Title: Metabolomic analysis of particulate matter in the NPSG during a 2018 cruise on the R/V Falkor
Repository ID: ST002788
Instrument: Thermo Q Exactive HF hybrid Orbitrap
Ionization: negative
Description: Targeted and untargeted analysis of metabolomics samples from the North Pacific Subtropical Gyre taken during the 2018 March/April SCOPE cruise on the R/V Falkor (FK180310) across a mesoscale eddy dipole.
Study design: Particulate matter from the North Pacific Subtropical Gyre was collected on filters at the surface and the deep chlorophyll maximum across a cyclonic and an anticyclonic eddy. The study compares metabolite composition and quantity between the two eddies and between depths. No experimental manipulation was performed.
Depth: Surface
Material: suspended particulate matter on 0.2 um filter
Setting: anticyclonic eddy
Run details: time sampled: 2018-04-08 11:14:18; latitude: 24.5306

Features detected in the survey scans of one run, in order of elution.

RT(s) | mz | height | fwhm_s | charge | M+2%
521 | 117.055 | 5.2e4 | 9 | - | -
521 | 191.092 | 4.2e4 | 9 | - | -
521 | 216.856 | 2.7e4 | 8 | - | -
522 | 60.983 | 2.9e5 | 14 | - | -
522 | 113.923 | 2.6e5 | 56 | - | -
522 | 61.001 | 2.1e5 | 13 | - | -
524 | 111.926 | 3.3e5 | 37 | - | -
524 | 137.035 | 5.9e4 | 22 | - | -
524 | 303.145 | 4.3e4 | 12 | - | -
524 | 231.123 | 3.3e4 | 15 | - | -
524 | 71.013 | 3.0e4 | 8 | - | -
526 | 221.067 | 4.1e4 | 17 | - | -
526 | 135.920 | 3.9e4 | 21 | - | -
526 | 626.156 | 3.5e4 | 17 | - | -
526 | 229.072 | 3.3e4 | 6 | - | -
527 | 124.998 | 3.4e4 | 21 | - | -
528 | 60.967 | 1.8e5 | 4 | - | -
528 | 391.198 | 3.8e4 | 8 | - | -
528 | 291.109 | 3.7e4 | 14 | - | -
528 | 130.504 | 2.8e4 | 8 | - | -
529 | 123.019 | 3.2e4 | 9 | - | -
529 | 166.061 | 2.9e4 | 15 | - | -
530 | 133.051 | 1.4e5 | 10 | - | -
530 | 107.024 | 1.3e5 | 6 | - | -
530 | 66.009 | 1.0e5 | 10 | - | -
530 | 95.024 | 8.6e4 | 9 | - | -
530 | 121.040 | 5.1e4 | 17 | - | -
530 | 196.801 | 5.1e4 | 25 | - | -
530 | 202.073 | 4.8e4 | 14 | - | -
530 | 94.003 | 4.6e4 | 8 | - | -
530 | 96.008 | 4.0e4 | 19 | - | -
530 | 99.019 | 3.7e4 | 18 | - | -
530 | 160.841 | 3.6e4 | 9 | - | -
530 | 192.806 | 3.6e4 | 15 | - | -
530 | 103.998 | 3.3e4 | 29 | - | -
530 | 157.086 | 2.5e4 | 6 | - | -
531 | 134.035 | 1.8e5 | 15 | - | -
531 | 146.035 | 7.3e4 | 9 | - | -
531 | 111.019 | 5.8e4 | 17 | - | -
531 | 227.306 | 5.3e4 | 10 | - | -
